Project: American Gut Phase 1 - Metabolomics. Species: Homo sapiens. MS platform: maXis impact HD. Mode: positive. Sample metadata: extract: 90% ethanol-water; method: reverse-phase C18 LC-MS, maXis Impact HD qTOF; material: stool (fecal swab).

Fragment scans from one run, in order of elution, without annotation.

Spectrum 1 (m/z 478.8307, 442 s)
80.0553   4 / 89.0588   21 / 95.0852   3 / 99.0827   3 / 109.1034   3 / 133.0901   7 / 134.0902   3 / 144.0757   3 / 165.1626   3 / 171.0632   3 / 173.0804   3 / 177.1156   6 / 199.1698   5 / 210.1199   7 / 221.1368   6 / 227.2120   3 / 233.1344   3 / 239.2344   22 / 240.2455   3 / 246.0553   3 / 248.2094   3 / 255.2304   5 / 283.1891   3 / 283.2627   100 / 284.2665   16 / 285.2760   3 / 292.6959   3 / 313.2903   3 / 329.2421   3 / 348.2585   3 / 397.2463   3 / 422.7874   3 / 470.3197   4 / 476.4317   3 / 478.8254   3

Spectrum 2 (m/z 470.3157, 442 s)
81.0690   2 / 89.0618   4 / 95.0846   4 / 103.0806   4 / 109.1035   3 / 133.0860   7 / 133.1079   3 / 144.0775   3 / 149.0943   5 / 177.1160   5 / 210.1220   4 / 229.2047   3 / 232.1271   3 / 232.1745   3 / 239.2414   8 / 240.2502   3 / 254.1454   3 / 263.0711   3 / 283.2644   100 / 284.2679   21 / 298.1703   4 / 321.0445   4 / 322.3109   6 / 352.2208   3 / 407.3389   3 / 427.2739   4 / 457.2853   3 / 459.3787   2 / 463.2477   2 / 467.2941   5 / 467.5560   2 / 468.2780   5 / 470.3171   7

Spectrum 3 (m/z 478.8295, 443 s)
81.0359   12 / 83.0748   11 / 88.0749   10 / 89.0620   13 / 97.0664   7 / 98.9833   16 / 113.1340   7 / 162.0674   10 / 171.1347   11 / 177.1080   8 / 177.1280   11 / 197.0724   10 / 239.2348   7 / 240.2414   7 / 255.2342   60 / 256.2410   21 / 259.8543   9 / 281.8713   8 / 283.2283   20 / 283.2634   100 / 284.2645   39 / 285.2052   8 / 315.2768   8 / 316.2321   10 / 320.1339   8 / 335.1665   11 / 351.7010   14 / 423.8551   7 / 451.4787   8 / 469.6580   13 / 476.3001   7 / 476.4244   16 / 478.8331   10

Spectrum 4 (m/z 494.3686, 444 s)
89.0507   3 / 89.0607   3 / 95.0858   3 / 119.0819   4 / 133.0858   7 / 136.9997   4 / 159.1107   3 / 191.1761   4 / 195.1154   4 / 199.1789   4 / 205.1070   4 / 229.1642   4 / 235.2426   3 / 254.2166   3 / 255.2013   6 / 255.2335   100 / 256.2348   12 / 257.2373   8 / 272.2313   5 / 278.1822   3 / 281.1350   7 / 283.1695   5 / 284.2234   5 / 292.2300   5 / 306.2028   4 / 322.0799   3 / 327.1352   5 / 341.7457   5 / 374.8979   4 / 428.2336   4 / 437.3578   5 / 449.3503   11 / 450.3534   3 / 477.3277   4 / 477.3609   4 / 494.3755   16

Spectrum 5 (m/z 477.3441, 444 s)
79.0599   6 / 81.0321   4 / 95.0838   7 / 98.9833   4 / 101.0970   3 / 115.0774   2 / 131.0873   4 / 161.1332   4 / 171.1420   7 / 177.1118   3 / 177.1557   3 / 219.2103   2 / 227.2053   4 / 243.8712   4 / 250.7370   3 / 255.1786   3 / 255.2328   100 / 256.1543   2 / 256.2391   11 / 257.2397   4 / 263.2430   3 / 273.2071   3 / 283.2672   7 / 308.1986   3 / 349.2556   3 / 350.2625   3 / 419.2377   3 / 435.3450   3 / 457.3164   3 / 474.4708   2 / 475.2524   4 / 475.2937   2

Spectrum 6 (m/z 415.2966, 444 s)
79.0530   5 / 83.0883   5 / 89.0584   34 / 95.0862   15 / 97.0739   6 / 97.1051   8 / 109.1030   17 / 117.0676   5 / 123.1116   6 / 124.0824   9 / 126.1021   3 / 133.0883   8 / 135.0834   5 / 150.0612   5 / 154.1694   6 / 163.1159   4 / 166.0782   4 / 175.0963   5 / 179.1792   6 / 207.1049   4 / 239.2403   11 / 245.2259   5 / 275.2581   6 / 283.2636   100 / 284.2646   11 / 307.2481   7 / 310.3059   4 / 327.2042   7 / 355.2923   14 / 371.2245   6 / 383.1713   4 / 394.2046   5 / 412.4836   5 / 412.7684   5 / 413.1792   7 / 413.3296   10

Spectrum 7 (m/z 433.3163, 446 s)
89.0595   6 / 97.1047   6 / 98.9838   69 / 116.9974   7 / 121.0997   3 / 138.9893   5 / 154.9657   4 / 168.1006   5 / 171.1357   5 / 172.1124   3 / 190.8967   3 / 199.1793   6 / 211.1702   6 / 236.2462   4 / 255.2330   100 / 256.2397   15 / 264.1050   5 / 267.1711   7 / 280.2730   5 / 283.2642   7 / 285.2011   5 / 295.2551   9 / 314.2423   5 / 355.0342   4 / 371.2167   4 / 375.2996   4 / 405.3264   5 / 431.2262   4

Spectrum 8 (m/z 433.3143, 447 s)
98.9827   44 / 103.0466   4 / 116.9919   3 / 131.0176   6 / 135.0048   3 / 143.1089   4 / 179.1785   4 / 200.1724   3 / 227.1719   3 / 229.0042   5 / 235.2438   5 / 245.1123   4 / 255.2313   100 / 256.2350   12 / 267.1779   5 / 283.2646   3 / 354.2063   4 / 355.2872   4 / 373.7280   6 / 376.1186   4 / 404.2922   4 / 410.2841   5 / 415.3482   3 / 431.2696   3

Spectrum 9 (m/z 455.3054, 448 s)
134.1037   77 / 159.1170   77 / 161.9019   49 / 235.0798   56 / 240.2353   51 / 301.2832   51 / 334.2842   44 / 357.8339   54 / 362.7996   64 / 399.2299   72 / 433.3614   44 / 437.3008   49 / 453.2362   54 / 453.3235   100

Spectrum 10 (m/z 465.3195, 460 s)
89.0569   8 / 98.1040   7 / 121.1077   5 / 126.0193   9 / 131.0874   7 / 133.0834   5 / 135.0812   6 / 141.1598   5 / 175.1550   7 / 184.1290   5 / 189.1641   10 / 193.1989   6 / 201.1678   5 / 214.1716   5 / 227.2046   9 / 231.2117   6 / 244.0349   7 / 244.2076   8 / 266.2845   11 / 283.1008   8 / 289.2931   8 / 304.1443   7 / 314.8291   5 / 321.2629   7 / 330.3185   5 / 341.2832   5 / 345.2715   10 / 347.3365   7 / 358.3579   6 / 384.7366   5 / 403.2719   5 / 405.2954   14 / 421.3559   5 / 422.8338   7 / 463.3268   6 / 465.3154   100

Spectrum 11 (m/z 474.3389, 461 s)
87.0464   14 / 89.0601   20 / 98.9789   4 / 109.1028   16 / 124.0821   8 / 133.0855   17 / 135.1186   5 / 151.1456   6 / 165.1651   7 / 170.0937   6 / 177.1079   6 / 201.0961   6 / 210.1135   9 / 213.0740   6 / 227.2015   5 / 253.0559   5 / 265.2517   5 / 267.1555   6 / 283.2633   12 / 292.2233   4 / 300.2596   6 / 309.2786   100 / 310.2826   10 / 315.1961   5 / 331.2440   5 / 344.2584   7 / 357.2610   5 / 445.8803   6 / 458.0642   5 / 459.3672   16 / 460.3677   4 / 463.8257   4 / 471.3282   17 / 472.3243   4 / 472.4341   5

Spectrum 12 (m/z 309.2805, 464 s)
97.1033   20 / 106.0730   7 / 114.0542   10 / 155.1082   12 / 191.7682   7 / 211.0963   9 / 218.8783   10 / 250.8949   7 / 262.8905   10 / 264.2405   8 / 268.3001   17 / 307.1619   7 / 309.2821   100

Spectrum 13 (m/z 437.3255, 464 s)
87.0396   2 / 95.0880   1 / 98.9832   35 / 100.9876   1 / 109.0658   1 / 116.9942   5 / 135.0820   1 / 147.0817   1 / 173.1281   1 / 177.1715   2 / 189.1704   2 / 237.7425   1 / 259.1575   1 / 261.2652   1 / 267.1653   3 / 284.2695   1 / 299.2154   1 / 303.1204   1 / 319.2275   1 / 376.1363   1 / 377.2667   2 / 434.3183   1 / 434.7912   1 / 435.2459   1 / 435.3025   4 / 435.3606   2 / 435.5179   1 / 437.3237   100

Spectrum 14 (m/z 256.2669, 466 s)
84.0799   51 / 113.1271   45 / 121.1023   55 / 125.0932   100 / 135.0796   31 / 179.1872   59 / 195.1365   61 / 214.2242   78 / 221.8991   31 / 237.2226   43 / 239.0912   49

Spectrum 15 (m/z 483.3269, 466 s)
81.0598   4 / 83.0397   4 / 109.0997   4 / 111.1166   8 / 113.1346   5 / 117.0945   8 / 125.0893   4 / 125.1475   5 / 133.0818   5 / 139.1089   5 / 144.0995   3 / 147.1198   4 / 171.0809   4 / 179.1317   5 / 188.1043   4 / 199.1273   5 / 211.0451   5 / 211.0962   6 / 212.2425   4 / 220.9109   3 / 222.1932   3 / 237.1902   4 / 247.2366   3 / 313.2707   3 / 367.1908   4 / 383.2026   3 / 431.4012   3 / 463.4156   4 / 468.3663   4 / 469.3476   3 / 478.3508   4 / 481.2620   3 / 481.3033   5 / 481.3499   100 / 481.4226   3 / 483.3336   39

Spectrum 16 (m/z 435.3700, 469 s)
83.0836   4 / 98.9835   100 / 99.0828   7 / 116.9943   16 / 133.1046   3 / 141.1294   3 / 151.0722   5 / 177.1127   3 / 190.1160   5 / 191.1103   4 / 197.0101   3 / 198.0113   4 / 198.9944   4 / 214.9896   4 / 245.1460   3 / 257.1456   5 / 267.1701   5 / 269.9718   2 / 283.2654   4 / 300.2922   4 / 301.0709   3 / 304.1794   5 / 310.2823   3 / 349.2000   2 / 352.2267   4 / 363.2793   3 / 375.2986   3 / 377.3108   2 / 410.2852   3 / 415.3489   6 / 417.3708   3 / 421.3614   3 / 433.2873   5 / 435.3759   2

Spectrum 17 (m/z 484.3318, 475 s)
81.0313   6 / 82.0379   2 / 83.0869   2 / 85.1010   4 / 89.0593   12 / 95.0835   2 / 109.0978   3 / 111.1166   2 / 117.0923   8 / 123.1149   2 / 133.0860   4 / 134.0890   3 / 137.1320   2 / 151.1482   2 / 166.0923   6 / 173.1574   2 / 175.1364   2 / 177.1184   4 / 254.1459   4 / 267.2690   8 / 284.1783   2 / 287.1324   2 / 311.2944   100 / 312.3024   27 / 355.3227   3 / 421.2404   2 / 464.4012   2 / 465.4067   3 / 481.2603   2 / 481.3521   4

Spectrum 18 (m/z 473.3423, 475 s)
83.0869   3 / 85.1018   2 / 87.0426   3 / 89.0599   13 / 97.1008   2 / 107.0660   2 / 115.1117   3 / 117.0916   2 / 118.0985   2 / 123.1143   2 / 133.0849   17 / 134.0941   2 / 142.0871   2 / 143.1075   2 / 155.1021   3 / 165.1671   2 / 173.1548   3 / 174.1545   2 / 175.1343   2 / 176.1368   3 / 177.0878   2 / 177.1133   7 / 211.1182   2 / 221.1404   5 / 267.2757   2 / 290.2968   2 / 296.1881   2 / 309.1909   3 / 311.2950   100 / 312.3004   22 / 313.3030   4 / 324.3318   3 / 353.2196   2 / 361.1510   2 / 389.3515   2 / 471.3257   7

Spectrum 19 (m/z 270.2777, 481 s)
266.8877   6 / 270.2793   100

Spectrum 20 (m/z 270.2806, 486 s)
81.0689   3 / 96.0885   3 / 252.2802   4 / 270.2808   100

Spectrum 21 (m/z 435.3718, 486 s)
85.0954   8 / 98.9839   100 / 114.0535   7 / 116.9941   15 / 155.0181   5 / 167.1230   7 / 176.9829   4 / 183.2112   6 / 196.9938   7 / 211.1656   10 / 213.0034   7 / 215.1162   8 / 228.9899   8 / 247.0073   7 / 254.1438   7 / 267.1674   5 / 291.2221   8 / 306.2234   5 / 311.2968   5 / 339.2826   5 / 401.3110   8 / 415.3658   10 / 419.3580   5 / 420.3691   6 / 433.2852   12 / 433.4621   4

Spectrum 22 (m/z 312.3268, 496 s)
151.0733   3 / 160.1213   4 / 184.1232   4 / 248.0051   3 / 280.1823   2 / 295.1540   3 / 309.2068   2 / 310.1328   2 / 312.3281   100

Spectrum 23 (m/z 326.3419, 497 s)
88.0742   9 / 91.0446   6 / 111.1159   12 / 121.0733   6 / 131.0900   7 / 133.0871   6 / 135.1183   7 / 137.9620   8 / 171.1133   7 / 187.1259   6 / 205.1586   11 / 233.0213   12 / 284.2306   13 / 284.3006   11 / 286.3147   9 / 302.0526   12 / 324.0160   5 / 326.3449   100

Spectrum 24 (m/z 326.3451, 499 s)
88.0752   12 / 97.1030   5 / 98.9849   4 / 110.9712   6 / 123.1126   4 / 155.1798   6 / 201.1663   5 / 215.1803   4 / 219.2135   5 / 256.2632   4 / 324.3213   6 / 326.3421   100

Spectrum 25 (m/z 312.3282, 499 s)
85.0988   7 / 88.0779   8 / 137.0954   6 / 189.1335   5 / 219.1812   4 / 220.9699   4 / 226.2226   6 / 269.2985   5 / 270.2797   7 / 312.3279   100

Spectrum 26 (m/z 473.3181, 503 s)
98.9826   9 / 109.1045   5 / 119.0872   4 / 140.1436   3 / 147.1113   3 / 173.0371   5 / 199.1259   2 / 203.1222   3 / 227.1004   2 / 233.0442   3 / 249.0690   45 / 250.0753   2 / 291.3092   2 / 305.1259   35 / 306.1314   4 / 307.1346   4 / 311.2866   3 / 314.6705   3 / 325.0967   2 / 325.3004   2 / 348.2286   3 / 353.2913   2 / 361.0959   3 / 361.1933   95 / 362.1924   21 / 363.1714   4 / 363.2041   12 / 390.3024   3 / 417.1599   2 / 417.2547   84 / 418.2624   9 / 435.3595   3 / 448.2709   3 / 471.2834   4 / 471.3298   17 / 473.3211   100

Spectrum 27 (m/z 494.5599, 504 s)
79.0526   55 / 89.0585   68 / 98.9769   78 / 108.0835   70 / 109.1076   83 / 113.1308   70 / 117.0866   60 / 127.1489   50 / 133.0883   55 / 138.0989   100 / 149.0215   48 / 171.1178   80 / 173.0072   48 / 242.2876   53 / 253.1165   58 / 258.2829   75 / 259.1634   90 / 261.2570   50 / 267.1644   95 / 282.2766   48 / 290.0287   85 / 308.1781   83 / 309.1939   58 / 318.3305   53 / 321.0114   60 / 322.0085   58 / 325.9936   50 / 330.1909   53 / 382.1828   55 / 399.0299   62 / 401.7804   62 / 435.3648   50 / 479.4381   53 / 491.3632   50 / 491.4666   50 / 492.5311   50

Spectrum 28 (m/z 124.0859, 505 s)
83.0469   3 / 100.9546   4 / 124.0875   100

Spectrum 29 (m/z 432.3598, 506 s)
79.0557   6 / 83.0867   4 / 98.9834   100 / 116.9910   4 / 121.0683   5 / 134.1049   4 / 141.0929   4 / 147.0924   7 / 152.0802   4 / 159.1131   4 / 163.0788   4 / 164.0875   6 / 165.0909   6 / 173.0966   3 / 175.1085   3 / 179.0005   4 / 189.0899   4 / 191.0531   4 / 191.1046   12 / 194.9942   5 / 196.9756   3 / 197.0177   5 / 198.9805   4 / 203.1138   7 / 213.0077   10 / 215.1858   4 / 265.1322   4 / 283.2505   3 / 315.1170   3 / 325.3094   4 / 327.3123   5 / 351.3009   3 / 386.6644   7 / 430.2745   6 / 430.3143   8 / 430.3616   6

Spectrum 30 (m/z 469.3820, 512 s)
163.1447   2 / 165.1245   2 / 178.9668   2 / 204.1073   2 / 206.1459   3 / 228.2101   2 / 239.1463   3 / 277.1258   3 / 283.1684   2 / 288.1345   2 / 305.1541   2 / 323.2795   2 / 327.2033   2 / 342.2787   2 / 350.2627   2 / 421.8230   2 / 425.7194   3 / 466.2931   2 / 466.3695   2 / 466.4897   4 / 466.5345   13 / 467.3120   2 / 467.4490   3 / 467.5375   9 / 469.3875   100

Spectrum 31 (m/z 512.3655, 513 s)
87.0423   21 / 101.0953   14 / 117.0891   18 / 118.0935   11 / 119.0787   13 / 123.1170   22 / 127.1439   11 / 173.1270   11 / 175.1348   60 / 194.1456   9 / 205.1257   10 / 227.2066   21 / 233.1816   10 / 251.0444   10 / 257.2491   10 / 267.1691   11 / 282.2735   9 / 283.1808   12 / 290.8297   9 / 301.1963   13 / 325.3540   11 / 341.3045   15 / 355.1053   12 / 380.2812   13 / 383.2557   11 / 399.2816   10 / 417.8081   13 / 465.3799   13 / 492.4218   11 / 493.4151   10 / 495.4525   10 / 498.4984   13 / 509.3297   11 / 509.8245   22 / 510.4932   22 / 512.3665   100

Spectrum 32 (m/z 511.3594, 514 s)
83.0862   6 / 100.1212   3 / 109.1034   5 / 114.1340   4 / 115.0748   7 / 117.0901   11 / 133.0867   3 / 137.1093   4 / 146.1091   9 / 157.1174   4 / 175.1323   17 / 177.1164   4 / 191.1648   4 / 227.2022   11 / 228.2044   9 / 233.1782   6 / 235.1800   5 / 251.1908   3 / 253.2526   6 / 283.1779   8 / 283.2366   3 / 283.2601   3 / 291.2223   4 / 296.3037   5 / 339.2935   5 / 372.2029   3 / 419.4205   4 / 421.3313   3 / 459.3942   4 / 481.8117   4 / 491.4598   4 / 491.4918   3 / 508.5880   4 / 509.3043   4 / 509.5572   4 / 511.3597   100

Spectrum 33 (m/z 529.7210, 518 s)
81.0305   7 / 83.0842   6 / 87.0452   15 / 88.0402   9 / 101.0944   15 / 108.0883   11 / 115.0740   8 / 116.0777   5 / 117.0903   100 / 118.0948   6 / 119.0964   7 / 146.1124   7 / 164.9462   8 / 174.1033   9 / 175.1328   69 / 176.1376   13 / 183.1727   7 / 204.1561   19 / 233.1722   35 / 251.0546   6 / 251.1913   6 / 253.1434   9 / 277.2237   7 / 291.2172   12 / 311.2878   11 / 346.2688   6 / 349.2160   9 / 349.2545   6 / 361.9716   6 / 366.2621   5 / 375.3184   6 / 407.3015   11 / 423.1507   7 / 516.0876   9 / 527.1831   10 / 527.3895   26

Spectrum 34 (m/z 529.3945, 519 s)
81.0303   4 / 87.0411   14 / 102.0676   6 / 108.0936   9 / 110.1041   4 / 115.0771   7 / 117.0691   4 / 117.0908   100 / 119.0866   6 / 137.1062   6 / 146.1122   22 / 157.1247   4 / 166.1273   7 / 175.1323   82 / 176.1355   13 / 204.1588   7 / 227.1937   7 / 227.2144   6 / 233.1767   18 / 242.2453   5 / 251.1654   4 / 265.1818   4 / 291.2107   8 / 292.2133   4 / 339.3301   7 / 349.2670   10 / 351.2386   4 / 355.3236   5 / 408.3136   5 / 433.7063   4 / 442.2476   5 / 484.4522   5 / 526.0978   4 / 526.5170   5 / 527.3536   4 / 527.3878   5

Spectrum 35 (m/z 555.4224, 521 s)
84.0411   5 / 87.0561   5 / 103.0747   5 / 115.0552   4 / 133.0869   5 / 137.1330   5 / 144.0831   8 / 145.0822   6 / 149.1326   4 / 160.1000   5 / 163.1494   4 / 171.1527   8 / 177.1110   4 / 204.1529   7 / 213.1209   5 / 227.1994   5 / 229.2125   7 / 283.2415   6 / 296.1585   6 / 296.2555   4 / 297.2639   4 / 299.2609   5 / 340.3268   4 / 373.3745   5 / 469.3191   4 / 513.0191   4 / 522.2332   4 / 531.2866   4 / 535.4504   4 / 538.5179   4 / 539.5264   4 / 552.0355   6 / 552.2745   4 / 552.3922   7 / 552.4952   4 / 555.4280   100

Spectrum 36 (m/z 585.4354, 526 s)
81.0315   17 / 87.0457   5 / 117.0557   20 / 117.0890   22 / 131.0655   7 / 157.0853   5 / 168.0980   7 / 173.1525   9 / 177.1151   5 / 190.9851   6 / 202.1099   7 / 210.8153   9 / 233.1841   8 / 247.2548   7 / 265.2392   6 / 267.9368   10 / 282.2851   11 / 284.2676   6 / 285.9462   6 / 286.8024   6 / 287.9444   7 / 300.6887   5 / 345.3559   6 / 349.2526   6 / 404.3989   6 / 405.3764   8 / 437.8231   9 / 475.9861   6 / 495.9938   6 / 524.4122   6 / 543.8035   7 / 558.0089   6 / 582.3623   9 / 582.7889   6 / 583.3910   13 / 585.4384   100

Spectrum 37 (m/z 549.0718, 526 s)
77.0599   10 / 86.0976   11 / 101.0579   10 / 101.0983   7 / 117.0924   57 / 124.0929   11 / 133.0827   9 / 135.1001   9 / 137.1083   7 / 146.1153   32 / 157.1198   7 / 171.1293   7 / 173.9511   10 / 175.1322   100 / 199.1696   42 / 200.1724   13 / 204.1334   9 / 221.9315   11 / 227.2043   45 / 233.1741   21 / 234.1755   20 / 235.1791   12 / 256.2362   8 / 261.1295   9 / 266.8402   13 / 295.2732   7 / 296.2597   22 / 300.1463   10 / 310.2755   9 / 311.2917   44 / 321.9939   9 / 530.5595   11 / 531.4122   11 / 545.5063   10 / 546.3642   16 / 547.3798   12

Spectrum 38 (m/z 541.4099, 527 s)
81.0280   6 / 87.0454   31 / 117.0876   7 / 125.1367   6 / 133.0850   5 / 144.1073   5 / 157.1244   5 / 162.9051   5 / 175.1353   8 / 185.1340   7 / 203.1256   4 / 205.1130   6 / 224.0691   5 / 256.2592   8 / 282.2837   14 / 283.2901   18 / 299.0673   5 / 300.2928   5 / 347.1712   5 / 356.0839   6 / 395.3577   6 / 418.9398   4 / 423.3228   5 / 497.3564   8 / 508.3044   5 / 513.0361   9 / 525.2878   4 / 528.4779   4 / 537.5306   5 / 538.3024   6 / 538.5072   7 / 538.5396   8 / 539.3339   5 / 539.4225   6 / 539.5252   5 / 541.4064   100

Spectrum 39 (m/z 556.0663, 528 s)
81.0296   19 / 88.0466   6 / 102.0506   5 / 115.0739   6 / 117.0677   5 / 117.0906   82 / 121.1013   6 / 139.1101   5 / 146.1085   10 / 157.1063   12 / 175.1326   19 / 186.1250   29 / 204.1547   12 / 215.1478   23 / 216.1468   5 / 227.2016   8 / 233.1772   23 / 244.1634   8 / 251.1980   5 / 259.8438   7 / 262.1982   5 / 263.7029   6 / 273.1878   16 / 283.9039   6 / 291.2138   6 / 291.7224   6 / 302.2229   10 / 313.2018   6 / 320.2213   5 / 331.2398   6 / 466.3494   6 / 471.4558   5 / 487.3128   6 / 553.4066   100 / 554.1859   6 / 554.4213   32

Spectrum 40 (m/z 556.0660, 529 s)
81.0277   19 / 87.0444   4 / 108.0856   8 / 115.0768   5 / 117.0920   100 / 118.0963   6 / 124.0869   6 / 146.1164   5 / 166.1277   6 / 168.1151   6 / 175.1327   57 / 176.1376   6 / 185.1175   5 / 186.1259   24 / 195.8093   7 / 203.1281   5 / 215.1448   9 / 221.1611   5 / 233.1767   39 / 234.1767   7 / 244.1694   16 / 255.1505   5 / 259.8485   5 / 291.2194   11 / 302.2213   7 / 311.1763   5 / 371.2307   10 / 389.2531   7 / 429.2773   5 / 447.3304   7 / 465.0452   5 / 553.3416   5 / 553.4146   17 / 553.8535   5 / 554.3621   8 / 554.4171   16
